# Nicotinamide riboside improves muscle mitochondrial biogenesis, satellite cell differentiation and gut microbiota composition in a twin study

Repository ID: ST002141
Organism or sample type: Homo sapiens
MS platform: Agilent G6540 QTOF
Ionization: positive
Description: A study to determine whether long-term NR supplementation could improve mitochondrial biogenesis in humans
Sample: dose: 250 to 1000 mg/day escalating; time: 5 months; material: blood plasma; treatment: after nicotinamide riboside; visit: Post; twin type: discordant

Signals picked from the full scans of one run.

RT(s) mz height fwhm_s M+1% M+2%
152 79.989 4.5e2 6 - -
152 450.316 4.1e2 9 - -
152 312.159 3.9e2 6 - -
152 363.311 9.7e2 10 - -
152 333.299 8.2e2 21 - -
152 428.337 6.9e2 9 - -
152 114.090 4.2e2 7 - -
152 408.178 4.0e2 8 - -
152 518.320 3.9e2 8 - -
153 483.408 1.4e3 101 20 -
153 260.150 9.6e2 3 - -
153 213.197 6.4e2 3 - -
153 585.476 5.0e2 29 - -
153 806.572 4.4e2 4 - -
153 364.143 5.9e2 15 - -
154 122.081 1.3e3 12 - -
154 234.221 6.1e2 8 - -
154 334.137 3.9e2 10 - -
154 214.180 3.9e2 5 - -
155 279.169 9.7e2 6 - -
155 157.133 6.5e2 42 - -
155 277.189 6.5e2 5 - -
155 155.118 5.2e2 5 - -
155 131.162 4.2e2 8 - -
155 114.127 4.0e2 4 - -
155 259.013 1.5e3 4 - -
155 337.142 9.6e2 9 - -
155 300.039 6.9e2 6 - -
155 222.112 3.8e2 4 - -
156 302.196 6.7e2 6 - -
156 272.235 4.4e2 16 - -
156 223.217 4.3e2 5 - -
156 346.130 3.9e2 9 - -
156 344.225 3.8e2 11 - -
156 190.050 1.2e3 4 - -
156 359.124 8.3e2 31 - -
156 351.329 7.8e2 29 - -
156 312.160 5.4e2 4 - -
156 315.087 4.8e2 7 - -
156 136.050 4.5e2 11 - -
156 250.177 3.8e2 5 - -
157 199.130 9.0e2 6 - -
157 440.382 4.7e2 15 - -
158 194.118 2.0e3 53 - -
158 406.328 5.2e2 8 - -
158 172.133 4.9e2 5 - -
158 182.986 3.9e2 6 - -
158 708.499 5.3e2 21 - -
158 312.156 4.9e2 4 - -
158 410.343 4.3e2 10 - -
158 127.085 4.0e2 6 - -
158 266.105 3.9e2 6 - -
159 209.103 1.3e3 6 - -
159 256.175 6.6e2 6 - -
159 565.566 6.2e2 16 - -
159 453.345 4.2e2 5 - -
159 557.445 8.7e2 32 - -
159 358.093 7.8e2 49 - -
159 195.147 6.9e2 10 - -
159 454.374 5.5e2 13 - -
159 226.128 5.3e2 4 - -
159 710.207 5.3e2 38 - -
160 334.304 5.2e2 6 - -
161 299.138 1.1e3 5 - -
161 231.083 1.0e3 6 - -
161 243.208 6.4e2 5 - -
161 322.283 5.8e2 9 - -
161 604.385 5.7e2 6 - -
161 168.124 6.6e2 9 - -
161 283.174 4.8e2 7 - -
162 289.292 5.9e2 17 - -
162 111.055 4.9e2 12 - -
163 229.198 8.7e2 36 - -
163 277.198 4.6e2 4 - -
163 244.190 1.2e3 14 - -
163 263.111 4.9e2 5 - -
163 398.372 3.8e2 4 - -
164 213.197 7.1e2 7 - -
164 171.149 6.6e2 9 - -
164 365.344 5.7e2 21 - -
164 682.355 4.6e2 5 - -
164 336.314 8.5e2 11 - -
164 239.150 5.9e2 13 - -
164 385.350 5.0e2 51 - -
164 396.356 4.9e2 17 - -
165 192.101 5.4e2 4 - -
165 566.570 4.9e2 6 - -
165 209.164 4.5e2 9 - -
166 266.223 8.1e2 20 - -
166 274.016 5.1e2 14 - -
166 214.181 4.5e2 16 - -
166 279.162 4.8e2 6 - -
166 155.118 4.4e2 9 - -
166 181.171 4.3e2 10 - -
167 224.128 1.1e3 4 - -
167 114.055 8.8e2 20 - -
167 708.497 4.4e2 14 - -
167 408.331 4.4e2 9 - -
167 378.326 7.4e2 13 - -
167 651.538 4.8e2 5 - -
